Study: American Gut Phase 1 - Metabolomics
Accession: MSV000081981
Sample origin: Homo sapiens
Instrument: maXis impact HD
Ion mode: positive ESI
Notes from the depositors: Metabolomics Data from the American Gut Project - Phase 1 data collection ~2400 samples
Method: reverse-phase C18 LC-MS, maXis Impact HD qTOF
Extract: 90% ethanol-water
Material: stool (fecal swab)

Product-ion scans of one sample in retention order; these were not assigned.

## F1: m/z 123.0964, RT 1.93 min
mzs: [104.8590, 105.0700, 105.9959, 106.0739, 123.0981]
intensities: [4, 100, 3, 20, 11]

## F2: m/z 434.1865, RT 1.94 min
mzs: [127.0703, 129.1380, 146.1594, 169.0993, 173.0383, 200.1439, 201.0638, 234.9171, 236.2469, 238.1506, 249.0707, 252.0825, 257.1585, 257.2009, 266.1130, 272.1449, 278.8755, 290.1708, 291.1750, 300.1232, 305.1268, 325.1680, 331.2119, 348.1699, 385.4628, 392.1711, 418.3746, 434.1884]
intensities: [5, 7, 4, 11, 5, 7, 15, 4, 5, 5, 6, 4, 6, 4, 5, 4, 4, 6, 4, 5, 5, 6, 5, 4, 5, 8, 4, 100]

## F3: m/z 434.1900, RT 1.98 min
mzs: [127.1202, 141.1000, 160.0340, 169.0926, 201.0653, 215.0067, 215.1930, 240.1736, 241.1678, 251.0567, 266.0961, 272.1541, 289.1722, 306.1174, 323.1567, 330.0308, 338.9961, 347.0865, 353.2088, 354.3626, 366.9609, 375.1484, 389.1728, 389.9579, 392.1751, 416.1799, 417.1611, 434.1901]
intensities: [2, 2, 2, 8, 10, 2, 2, 2, 2, 2, 2, 3, 2, 2, 3, 2, 2, 2, 2, 2, 2, 2, 2, 2, 4, 2, 2, 100]

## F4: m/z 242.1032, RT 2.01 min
mzs: [117.0540, 126.9842, 156.0096, 173.9622, 184.0630, 188.0214, 203.9131]
intensities: [79, 93, 82, 86, 61, 100, 57]

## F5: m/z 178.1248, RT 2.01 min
mzs: [91.0539, 118.9970, 119.0482, 132.0037, 147.1095, 153.9521, 178.1212]
intensities: [5, 7, 31, 7, 6, 8, 100]

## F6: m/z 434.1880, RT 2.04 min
mzs: [126.0528, 126.0989, 153.0706, 159.0584, 164.9930, 169.0978, 193.0265, 201.0704, 207.0640, 210.1639, 223.0193, 234.1293, 235.0555, 236.0735, 240.1747, 254.1721, 257.1973, 267.1789, 304.1101, 308.2123, 323.1574, 374.1572, 374.9106, 392.1794, 416.1917, 417.1780, 427.0023, 434.1873]
intensities: [1, 1, 2, 2, 1, 11, 1, 4, 2, 1, 2, 2, 2, 1, 2, 2, 2, 1, 1, 2, 9, 1, 2, 5, 2, 2, 1, 100]

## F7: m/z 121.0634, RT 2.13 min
mzs: [78.9845, 94.0430, 105.0682, 121.0643]
intensities: [14, 19, 18, 100]

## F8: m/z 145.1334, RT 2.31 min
mzs: [86.0967, 98.0623, 117.0583, 118.0670, 119.0691, 128.1082, 129.1404, 135.1302, 143.0784, 145.1332]
intensities: [32, 4, 10, 37, 5, 20, 5, 5, 4, 100]

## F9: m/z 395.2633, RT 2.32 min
mzs: [120.0797, 130.0620, 136.0711, 146.0607, 147.0617, 157.0245, 160.0972, 188.0708, 189.0753, 205.0974, 209.1266, 210.1292, 261.0540, 295.1368, 343.1134, 350.0605, 366.6777, 378.0224, 385.1082]
intensities: [2, 1, 1, 3, 2, 1, 1, 15, 2, 11, 100, 5, 1, 1, 1, 1, 1, 1, 1]

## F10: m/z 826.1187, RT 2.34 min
mzs: [133.0662, 146.0636, 188.0697, 205.0961, 227.0841, 227.9209, 244.9284, 245.9332, 248.9200, 265.9409, 267.9392, 269.9355, 287.9510, 290.9270, 331.9598, 351.9593, 413.9767, 415.9739, 455.9881, 457.9959, 475.9943, 478.0052, 478.9753, 540.0079, 558.0109, 622.0285, 623.0342, 624.0367]
intensities: [1, 3, 28, 26, 2, 2, 2, 2, 2, 2, 2, 2, 3, 2, 3, 3, 2, 2, 2, 2, 2, 2, 1, 10, 2, 100, 14, 3]

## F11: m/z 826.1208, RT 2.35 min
mzs: [118.0641, 146.0599, 159.0917, 160.0918, 170.0581, 188.0714, 189.0690, 201.9427, 205.0977, 206.1050, 227.0778, 245.9306, 267.9442, 269.9373, 393.9711, 425.1185, 475.9886, 478.1604, 515.0534, 540.0014, 558.0227, 621.9604, 622.0300, 623.0308, 624.0416, 643.9642, 659.2250, 733.2614]
intensities: [4, 3, 3, 2, 2, 24, 5, 3, 20, 3, 2, 2, 3, 3, 3, 2, 3, 2, 2, 9, 2, 3, 100, 19, 7, 2, 2, 3]

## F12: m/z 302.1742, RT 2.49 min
mzs: [107.0481, 110.0704, 118.0266, 122.0639, 129.1042, 145.1366, 146.0517, 152.0713, 156.0740, 165.0695, 168.0558, 170.1206, 171.0836, 172.0117, 176.9934, 189.0539, 189.0914, 194.0769, 195.0935, 199.0731, 201.0896, 223.1274, 227.1023, 239.1749, 269.1263, 297.0317, 300.1288, 302.1779]
intensities: [12, 10, 6, 5, 7, 6, 6, 6, 6, 10, 7, 5, 10, 11, 6, 6, 9, 7, 7, 9, 17, 6, 6, 6, 9, 7, 6, 100]

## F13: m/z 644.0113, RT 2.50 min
mzs: [147.0114, 175.9866, 183.0336, 191.0046, 197.0062, 209.0101, 227.0260, 245.0343, 263.0419, 343.0534, 356.1103, 361.0571, 362.0652, 368.1804, 419.0850, 423.2276, 443.1996, 480.5175, 484.0902, 491.0847, 495.0930, 497.9402, 509.0754, 524.9891, 536.0596, 591.3314, 625.0395, 644.0085]
intensities: [13, 3, 8, 4, 4, 8, 4, 6, 4, 4, 5, 44, 10, 3, 5, 3, 7, 4, 3, 3, 7, 4, 3, 4, 5, 4, 3, 100]

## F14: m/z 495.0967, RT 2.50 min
mzs: [93.0462, 131.9890, 147.0121, 148.9920, 162.0907, 165.0224, 169.0207, 179.0047, 183.0336, 191.0051, 209.0114, 227.0242, 245.0353, 246.0293, 272.0405, 284.0539, 289.3354, 295.0497, 297.1083, 338.1027, 341.1023, 343.0504, 361.0595, 362.0616, 363.0646, 363.8922, 471.1694, 479.2234]
intensities: [2, 3, 6, 3, 3, 6, 2, 4, 9, 6, 7, 14, 24, 3, 4, 3, 3, 3, 2, 3, 4, 22, 100, 14, 3, 3, 4, 4]

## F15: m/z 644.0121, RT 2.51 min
mzs: [120.0849, 141.0209, 195.0008, 201.0395, 209.0102, 227.0212, 234.9145, 235.0405, 245.0315, 290.1060, 342.3456, 343.0664, 347.8640, 361.0596, 362.0606, 375.0789, 375.1729, 416.0727, 438.0957, 495.0841, 507.0794, 585.0541, 597.1733, 630.3712, 641.3769, 642.1989, 642.3225, 644.0107]
intensities: [4, 2, 3, 3, 4, 4, 3, 2, 7, 3, 3, 3, 2, 21, 6, 3, 2, 3, 2, 5, 3, 3, 3, 3, 2, 3, 4, 100]

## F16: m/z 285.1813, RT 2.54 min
mzs: [87.0524, 89.0596, 90.0624, 99.0474, 107.0673, 117.0721, 126.0929, 133.0847, 134.0879, 135.0914, 139.0889, 150.0110, 155.0810, 166.0604, 168.1152, 177.1130, 178.1156, 181.0825, 195.1198, 196.1260, 210.0663, 221.1332, 222.1424, 239.0224, 240.1291, 240.1611, 283.1747, 285.1836]
intensities: [2, 100, 15, 2, 3, 2, 1, 83, 19, 2, 1, 2, 1, 1, 2, 26, 11, 1, 4, 5, 1, 3, 3, 2, 1, 2, 42, 8]

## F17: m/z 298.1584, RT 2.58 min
mzs: [77.0603, 84.0380, 87.0454, 88.9895, 89.0600, 103.0381, 103.0741, 107.0412, 120.0523, 131.0712, 133.0845, 135.0907, 147.0672, 148.0600, 148.1107, 157.9959, 175.0939, 177.1105, 191.0953, 193.0354, 193.9473, 195.1221, 230.0227, 235.1216, 239.1483, 251.1395, 251.8248, 283.1750]
intensities: [3, 1, 3, 1, 33, 6, 2, 1, 1, 7, 29, 1, 3, 3, 2, 1, 2, 14, 2, 1, 1, 7, 1, 2, 3, 2, 1, 100]

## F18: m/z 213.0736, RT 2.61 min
mzs: [86.0955, 110.0684, 138.1036, 151.0292, 165.1006, 168.0461, 170.0791, 170.9134, 181.0774, 195.0737, 195.1141, 197.0256, 198.0782, 198.1965, 207.0536, 213.0751]
intensities: [6, 4, 5, 4, 4, 4, 6, 3, 4, 6, 4, 4, 7, 7, 4, 100]

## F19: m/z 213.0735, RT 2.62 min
mzs: [91.0531, 112.0870, 118.0058, 125.9844, 127.0373, 134.0297, 139.9570, 144.0198, 151.0280, 155.0624, 161.0567, 167.0098, 168.0816, 175.0067, 177.1143, 184.0317, 188.9675, 189.0489, 195.1232, 195.1793, 196.0486, 198.0937, 213.0716]
intensities: [7, 5, 9, 13, 17, 8, 7, 9, 16, 6, 10, 6, 6, 8, 8, 6, 12, 10, 15, 7, 9, 6, 100]

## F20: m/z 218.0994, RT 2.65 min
mzs: [84.9606, 86.0210, 95.0263, 97.0669, 104.0325, 112.0529, 113.0368, 113.0781, 121.0665, 122.0361, 122.0998, 135.0025, 147.0992, 152.0972, 153.0210, 157.0749, 161.0631, 162.0583, 165.0046, 170.0682, 170.1319, 171.0232, 181.1191, 189.0407, 199.1328, 200.0910, 207.0552, 218.0986]
intensities: [6, 6, 7, 12, 19, 5, 46, 5, 10, 7, 7, 13, 6, 6, 10, 9, 100, 6, 6, 61, 7, 8, 10, 7, 10, 6, 15, 6]

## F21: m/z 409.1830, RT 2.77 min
mzs: [120.0780, 129.1025, 171.0833, 172.0414, 215.1441, 218.1401, 225.1066, 230.0452, 249.1837, 252.1114, 264.0711, 265.0222, 268.1059, 277.0989, 299.1559, 317.1955, 329.1470, 339.2252, 349.1836, 350.1711, 359.6816, 362.1021, 365.0453, 379.2097, 388.9503, 392.1475, 407.1867, 409.1834]
intensities: [1, 1, 1, 1, 1, 1, 1, 1, 1, 1, 1, 1, 1, 1, 1, 1, 1, 1, 5, 1, 2, 1, 1, 1, 1, 1, 20, 100]

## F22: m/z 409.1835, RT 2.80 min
mzs: [223.0272, 241.0385, 349.1817, 350.1879, 351.1907, 371.0804, 407.1899, 409.1861]
intensities: [1, 2, 7, 3, 1, 1, 100, 18]

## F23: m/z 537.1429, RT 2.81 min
mzs: [132.9924, 161.0286, 179.0374, 205.0169, 206.0206, 215.0598, 223.0280, 224.0302, 241.0384, 242.0387, 259.0502, 371.0802, 372.0846, 373.0852, 389.0920, 390.0947, 391.0936, 412.1022]
intensities: [1, 3, 1, 18, 3, 1, 32, 4, 35, 3, 7, 100, 20, 3, 19, 3, 1, 1]

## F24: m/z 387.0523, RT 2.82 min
mzs: [87.0429, 89.0589, 90.0646, 103.0384, 107.0494, 133.0853, 175.0980, 177.1126, 178.1140, 194.0030, 196.0916, 214.0500, 221.1395, 239.0014, 265.1619, 283.1773, 317.0983, 327.0337, 327.2019, 345.0398, 346.0495, 353.2173, 369.0385, 371.1176, 371.2273, 372.2304, 385.1983, 387.0531]
intensities: [1, 27, 2, 1, 2, 33, 1, 17, 1, 1, 1, 2, 5, 3, 4, 5, 1, 2, 3, 3, 2, 2, 1, 1, 100, 10, 2, 15]

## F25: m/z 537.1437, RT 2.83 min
mzs: [132.9980, 151.0061, 161.0265, 177.0215, 179.0376, 181.9850, 197.0508, 205.0170, 206.0217, 215.0577, 223.0273, 224.0314, 241.0386, 242.0427, 259.0496, 371.0805, 372.0825, 373.0895, 389.0898, 390.0938, 391.1025, 412.1036]
intensities: [2, 1, 3, 1, 1, 1, 2, 22, 2, 2, 52, 7, 53, 6, 11, 100, 23, 1, 15, 2, 1, 1]

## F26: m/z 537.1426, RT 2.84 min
mzs: [132.9941, 151.0060, 156.0119, 159.0112, 161.0281, 179.0382, 197.0493, 205.0170, 206.0239, 211.0275, 213.0418, 215.0621, 223.0283, 224.0301, 227.1065, 241.0390, 242.0403, 259.0497, 265.1042, 271.0325, 371.0292, 371.0797, 372.0839, 373.0846, 375.0799, 384.0918, 389.0897, 390.0931]
intensities: [2, 1, 15, 2, 5, 2, 2, 28, 4, 2, 2, 4, 54, 7, 2, 62, 6, 7, 2, 15, 2, 100, 15, 3, 2, 1, 13, 4]

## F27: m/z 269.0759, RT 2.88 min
mzs: [80.0052, 92.0497, 98.0215, 103.0136, 103.0562, 103.0710, 105.0687, 107.0288, 108.0424, 112.0178, 116.0289, 121.0225, 121.0630, 130.0283, 142.0563, 155.0451, 156.0113, 159.0123, 163.0416, 164.0490, 173.0536, 177.0215, 179.0338, 186.0436, 187.0576, 195.0476, 223.0293, 241.0394]
intensities: [3, 14, 4, 4, 4, 3, 13, 6, 18, 9, 11, 38, 11, 27, 5, 4, 100, 8, 4, 20, 6, 21, 3, 44, 3, 41, 4, 7]

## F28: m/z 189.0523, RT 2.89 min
mzs: [83.0877, 84.9618, 86.0970, 107.0833, 111.0827, 125.0928, 127.1003, 153.0897, 159.0084, 170.1245, 171.1042, 173.1280, 189.0534]
intensities: [10, 11, 7, 8, 23, 5, 8, 8, 7, 12, 8, 7, 100]

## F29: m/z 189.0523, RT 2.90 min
mzs: [83.0837, 100.0755, 123.0230, 125.0948, 129.0888, 132.0131, 143.1173, 149.9879, 153.0552, 153.0906, 165.9833, 170.1379, 171.1007, 172.1107, 181.0170, 189.0504]
intensities: [7, 9, 17, 9, 6, 16, 7, 9, 6, 43, 10, 9, 34, 7, 17, 100]

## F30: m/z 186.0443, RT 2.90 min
mzs: [82.9822, 89.0163, 95.0195, 95.0466, 98.0220, 104.9929, 105.0702, 107.0262, 107.1234, 116.0275, 119.0449, 121.0232, 121.0631, 130.0275, 131.0497, 133.0526, 139.0309, 142.0756, 159.0187, 163.1185, 164.0492, 166.1029, 172.0479, 173.0520, 177.0314, 178.0300, 181.9467, 186.0482]
intensities: [3, 5, 3, 5, 12, 5, 16, 28, 4, 5, 4, 55, 3, 100, 5, 3, 4, 3, 4, 7, 8, 3, 5, 3, 16, 5, 4, 11]

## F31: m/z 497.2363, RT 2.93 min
mzs: [84.0813, 169.1234, 197.0054, 199.0208, 207.0547, 241.0184, 251.0763, 254.1366, 265.1053, 267.0841, 270.1834, 319.1072, 345.0639, 355.2057, 356.1257, 362.3692, 365.1719, 371.2207, 409.6501, 413.1319, 422.2390, 456.1242, 477.0659, 493.1478, 495.2391, 495.3161, 495.7171, 497.2342]
intensities: [1, 1, 2, 1, 1, 1, 1, 1, 2, 1, 1, 1, 2, 1, 1, 2, 3, 2, 2, 2, 2, 1, 2, 1, 6, 1, 3, 100]

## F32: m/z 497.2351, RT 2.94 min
mzs: [83.0505, 156.0729, 225.0689, 233.0673, 247.1268, 253.1506, 258.9990, 262.1740, 276.0775, 278.0043, 280.9907, 282.9617, 295.3511, 314.2118, 361.1386, 377.1967, 379.2594, 407.1406, 412.7886, 415.2633, 416.6506, 426.0233, 437.2485, 450.8331, 491.2639, 494.1909, 495.2460, 497.2354]
intensities: [1, 1, 1, 1, 1, 2, 1, 1, 1, 1, 1, 1, 1, 1, 1, 1, 1, 1, 1, 1, 1, 1, 1, 1, 1, 1, 13, 100]

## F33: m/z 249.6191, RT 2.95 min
mzs: [89.0607, 91.0511, 123.9147, 139.0550, 145.0164, 146.0195, 147.0417, 152.0624, 161.0622, 163.0296, 163.0568, 173.1115, 174.0523, 174.0727, 183.0397, 183.0772, 189.0432, 196.0822, 205.0921, 206.0922, 207.0537, 220.0760, 227.1038, 233.0721, 234.0742, 239.0228, 241.0362, 243.0233]
intensities: [7, 6, 10, 17, 31, 8, 9, 15, 36, 16, 8, 7, 6, 15, 6, 31, 44, 11, 64, 8, 31, 8, 100, 26, 6, 7, 13, 6]

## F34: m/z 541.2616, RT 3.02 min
mzs: [120.0810, 180.1096, 200.0839, 201.0569, 215.1420, 231.0773, 234.9955, 281.0774, 286.9365, 289.7020, 290.0475, 291.2184, 309.1719, 313.1216, 326.0258, 333.0602, 349.0194, 350.2222, 412.9467, 481.2640, 485.7282, 487.3531, 505.7027, 538.2723, 538.7023, 539.0746, 539.2776, 541.2616]
intensities: [1, 1, 1, 1, 2, 1, 1, 1, 1, 1, 1, 1, 1, 1, 1, 1, 1, 1, 1, 1, 1, 1, 1, 1, 1, 1, 2, 100]

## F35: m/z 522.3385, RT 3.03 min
mzs: [87.0436, 89.0592, 90.0626, 131.0702, 133.0854, 134.0890, 175.0960, 177.1118, 178.1154, 221.1381, 222.1408, 265.1640, 283.1737, 309.1901, 327.2001, 353.2178, 371.2263, 397.2432, 415.2539, 459.2788, 503.3063, 504.3097, 505.3111, 520.3326, 522.3386]
intensities: [2, 31, 1, 2, 36, 2, 2, 20, 2, 7, 1, 4, 1, 3, 1, 2, 1, 1, 2, 3, 100, 24, 6, 98, 5]

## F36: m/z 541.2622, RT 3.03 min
mzs: [172.0693, 179.0701, 182.0721, 213.0889, 239.1497, 242.0774, 309.3155, 310.1057, 320.8195, 324.8562, 332.0144, 367.2380, 404.1441, 408.1693, 437.2300, 442.5325, 454.2780, 461.4579, 463.2205, 472.0827, 481.2626, 482.2607, 483.2507, 495.7123, 497.2318, 539.2706, 539.3666, 541.2607]
intensities: [1, 1, 1, 1, 1, 1, 1, 1, 1, 1, 1, 1, 1, 1, 1, 1, 1, 1, 1, 1, 4, 2, 1, 1, 1, 32, 1, 100]

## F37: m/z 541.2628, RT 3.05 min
mzs: [365.1579, 467.2948, 481.2601, 482.2722, 539.2676, 541.2661]
intensities: [1, 1, 13, 2, 100, 30]

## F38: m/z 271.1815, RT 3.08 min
mzs: [89.0606, 103.0555, 117.0733, 126.0349, 144.0672, 151.1237, 152.1288, 156.0126, 182.1374, 191.1089, 198.0587, 200.0750, 212.0841, 212.9788, 216.8587, 226.0704, 228.9989, 242.1331, 246.9690, 256.0161, 263.7740, 271.1806]
intensities: [5, 4, 4, 9, 4, 11, 6, 12, 4, 4, 5, 4, 3, 4, 5, 4, 5, 3, 3, 3, 5, 100]

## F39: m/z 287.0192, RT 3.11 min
mzs: [92.0511, 93.0541, 95.0671, 108.0470, 110.0707, 111.9694, 120.0798, 130.0158, 133.0129, 144.0786, 156.0114, 157.0145, 158.0084, 158.0808, 167.0471, 171.0277, 176.0376, 177.1145, 183.0669, 188.1045, 210.1286, 240.9973, 245.0744, 260.0707, 265.0801, 271.1600, 285.0170, 285.1652]
intensities: [26, 5, 5, 7, 4, 5, 6, 3, 5, 4, 100, 39, 17, 4, 4, 5, 4, 4, 4, 4, 4, 4, 3, 6, 4, 4, 22, 6]

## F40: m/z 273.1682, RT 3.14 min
mzs: [80.0542, 89.0625, 93.0706, 102.0676, 133.0842, 142.0192, 143.0632, 151.1257, 155.0955, 157.0967, 161.0721, 177.1101, 199.0922, 203.0496, 215.1337, 216.0839, 229.0272, 254.1732, 255.0900, 265.1665, 271.1498, 271.1812, 273.1669]
intensities: [11, 8, 5, 20, 5, 7, 5, 3, 10, 5, 5, 4, 5, 5, 6, 3, 4, 3, 4, 5, 5, 12, 100]

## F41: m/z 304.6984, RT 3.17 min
mzs: [80.0549, 87.0458, 89.0588, 90.0628, 102.0668, 104.9334, 107.0827, 113.0597, 124.0812, 133.0844, 155.0982, 155.1145, 157.1199, 160.0161, 166.0860, 168.1055, 177.1145, 182.0823, 183.1770, 199.1270, 217.1059, 221.1467, 243.1654, 250.1574, 282.1254, 283.0007, 285.1610, 285.2007]
intensities: [7, 12, 100, 13, 30, 8, 7, 7, 17, 48, 16, 12, 8, 7, 6, 8, 80, 8, 8, 14, 8, 19, 7, 8, 8, 7, 8, 9]

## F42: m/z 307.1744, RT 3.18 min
mzs: [80.0566, 87.0418, 89.0582, 90.0621, 102.0683, 129.0958, 130.0651, 133.0823, 140.0758, 144.0528, 144.0820, 147.0476, 164.0711, 166.0886, 176.0822, 177.0058, 177.0849, 177.1119, 179.1092, 188.1016, 208.0369, 210.1138, 234.1440, 237.9958, 260.1127, 263.1361, 305.1558, 307.1713]
intensities: [7, 6, 100, 15, 7, 7, 11, 30, 11, 8, 15, 12, 6, 39, 7, 7, 10, 27, 6, 15, 6, 17, 7, 8, 8, 7, 10, 7]

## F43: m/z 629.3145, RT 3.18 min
mzs: [130.0757, 143.0566, 170.0536, 213.1209, 272.0399, 277.0948, 354.3519, 365.1142, 380.9567, 399.1385, 404.0737, 409.1178, 448.9521, 461.9103, 525.3561, 544.8568, 555.3617, 569.9567, 606.3741, 613.3100, 614.3167, 617.1500, 618.9644, 626.3738, 626.9875, 627.3281, 627.3748, 629.3134]
intensities: [1, 1, 2, 1, 1, 1, 1, 1, 1, 1, 2, 1, 2, 2, 1, 1, 1, 1, 1, 1, 2, 2, 2, 2, 1, 7, 2, 100]

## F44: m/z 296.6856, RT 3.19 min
mzs: [80.0527, 87.0430, 89.0593, 90.0631, 102.0677, 104.0513, 107.0478, 111.0712, 116.1040, 124.0800, 133.0853, 134.0930, 136.9777, 146.0972, 150.0584, 155.0982, 158.1184, 164.1046, 177.1108, 199.1285, 213.1166, 221.1284, 222.1496, 238.1685, 243.0473, 250.1128, 258.7219, 295.1700]
intensities: [17, 11, 100, 7, 16, 6, 7, 5, 4, 25, 77, 12, 4, 11, 6, 9, 3, 3, 33, 6, 3, 5, 3, 3, 3, 3, 3, 4]

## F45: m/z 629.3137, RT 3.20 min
mzs: [111.0779, 157.0473, 193.0180, 240.1372, 284.8898, 292.9349, 304.9706, 315.1626, 418.0201, 451.2129, 466.3177, 467.2360, 496.1817, 509.1384, 523.0765, 526.1616, 542.7487, 556.9875, 569.3129, 570.3112, 571.3207, 585.9766, 615.8779, 626.0332, 626.2410, 627.2238, 627.3184, 629.3114]
intensities: [2, 2, 1, 1, 2, 2, 2, 1, 2, 1, 1, 2, 2, 1, 2, 2, 2, 2, 16, 4, 2, 2, 2, 2, 2, 2, 100, 88]

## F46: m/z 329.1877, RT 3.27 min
mzs: [89.0592, 102.0684, 117.0882, 118.0323, 121.0667, 131.0252, 133.0883, 134.0865, 135.0926, 143.0719, 144.0790, 166.0913, 167.0729, 177.1094, 178.0203, 182.9912, 188.1026, 195.1209, 199.1275, 210.9594, 221.1393, 228.9803, 296.1843, 303.1423, 311.1094, 312.1187, 318.2038, 327.2149]
intensities: [100, 11, 11, 8, 8, 8, 48, 7, 13, 7, 32, 46, 8, 15, 8, 8, 11, 9, 9, 7, 7, 11, 12, 8, 13, 11, 11, 13]

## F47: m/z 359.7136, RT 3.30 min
mzs: [89.0595, 90.0595, 122.0652, 124.0799, 133.0854, 134.0863, 144.0775, 146.0945, 155.0975, 166.0895, 177.1126, 188.1039, 189.0442, 199.1230, 200.1315, 207.0568, 210.1190, 221.1367, 251.0770, 254.1417, 278.1224, 315.1559, 337.1674, 340.7156, 349.2202, 351.2021, 351.7116, 352.2014]
intensities: [88, 12, 6, 10, 100, 10, 42, 12, 11, 51, 35, 26, 6, 7, 6, 5, 19, 21, 6, 16, 7, 9, 12, 9, 6, 28, 6, 8]

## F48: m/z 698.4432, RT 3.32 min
mzs: [87.0439, 89.0593, 90.0624, 131.0690, 133.0854, 134.0897, 175.0931, 177.1126, 178.1174, 221.1380, 309.1898, 679.4106, 680.4147, 681.4261, 696.4380, 698.4447]
intensities: [4, 24, 1, 2, 25, 1, 1, 8, 1, 2, 2, 28, 9, 2, 100, 8]

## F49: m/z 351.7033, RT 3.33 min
mzs: [89.0595, 103.0738, 124.0783, 133.0849, 134.0902, 143.0905, 144.0770, 165.0843, 166.0909, 175.0956, 177.1087, 178.0703, 178.0955, 188.1062, 199.1710, 205.0959, 209.1294, 210.1159, 217.1054, 229.0527, 232.1235, 266.1685, 287.1432, 309.1848, 333.0906, 336.1566, 340.6955, 341.2034]
intensities: [100, 7, 7, 30, 12, 6, 63, 7, 38, 17, 17, 7, 5, 31, 8, 5, 6, 16, 10, 7, 9, 6, 6, 7, 6, 6, 9, 6]

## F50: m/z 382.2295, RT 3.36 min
mzs: [89.0594, 90.0666, 124.0788, 133.0852, 144.0782, 155.0981, 166.0906, 177.1127, 178.1139, 188.1031, 210.1179, 218.0961, 221.1396, 222.1378, 232.1304, 243.1473, 244.1517, 254.1402, 276.1544, 351.1993, 359.1746, 359.6805, 362.7277, 363.2221, 363.7365, 373.2130, 373.7144, 374.2114]
intensities: [100, 4, 6, 67, 33, 7, 48, 31, 5, 38, 15, 6, 10, 5, 16, 6, 5, 9, 6, 7, 4, 4, 17, 14, 4, 30, 13, 4]

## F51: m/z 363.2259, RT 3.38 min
mzs: [80.0277, 80.0537, 87.0431, 89.0588, 90.0609, 102.0676, 111.0713, 120.0777, 124.0813, 125.0909, 131.0744, 133.0858, 134.0894, 135.0994, 146.0929, 155.0980, 164.1049, 168.1101, 175.0971, 177.1129, 178.1185, 186.1181, 199.1245, 221.1382, 243.1546, 283.1762, 353.2192, 361.2075]
intensities: [2, 19, 10, 100, 4, 16, 5, 2, 24, 2, 7, 100, 12, 2, 4, 46, 6, 4, 4, 63, 2, 3, 12, 17, 3, 2, 3, 3]
